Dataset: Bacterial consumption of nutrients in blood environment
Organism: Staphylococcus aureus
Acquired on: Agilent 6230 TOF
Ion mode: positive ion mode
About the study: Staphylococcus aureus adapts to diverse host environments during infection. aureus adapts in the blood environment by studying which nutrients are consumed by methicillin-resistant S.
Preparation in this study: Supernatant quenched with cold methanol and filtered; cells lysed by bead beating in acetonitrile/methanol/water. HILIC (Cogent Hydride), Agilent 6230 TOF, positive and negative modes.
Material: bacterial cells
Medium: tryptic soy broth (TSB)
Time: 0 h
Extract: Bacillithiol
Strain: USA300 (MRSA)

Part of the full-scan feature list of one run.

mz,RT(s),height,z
133.559,777,8.0e3,-
371.003,777,8.0e3,-
123.566,777,7.6e3,-
141.959,777,7.4e3,-
387.006,778,3.1e4,1
221.169,778,2.8e4,-
246.067,778,2.2e4,-
205.057,778,2.0e4,-
181.983,778,1.1e4,-
147.017,779,1.3e4,-
327.073,779,1.1e4,-
53.009,779,9.7e3,-
218.060,779,9.2e3,-
159.114,780,2.7e4,-
109.077,780,2.3e4,-
257.200,780,1.4e4,-
215.185,780,1.3e4,-
249.104,780,1.2e4,-
250.106,780,1.2e4,-
79.069,780,1.1e4,-
163.580,780,9.0e3,-
212.174,780,8.2e3,-
291.087,780,7.7e3,-
249.210,781,1.8e4,-
236.092,781,1.6e4,-
159.163,781,8.4e3,-
226.184,781,8.4e3,-
419.974,781,7.7e3,-
175.023,782,3.5e4,-
229.119,782,2.7e4,-
235.087,782,2.3e4,-
230.203,782,1.5e4,-
238.108,782,9.0e3,-
254.189,782,9.0e3,-
178.062,782,8.9e3,-
279.089,782,8.9e3,-
153.070,782,8.8e3,-
265.110,783,3.0e4,-
104.113,783,2.2e4,-
141.033,783,2.0e4,-
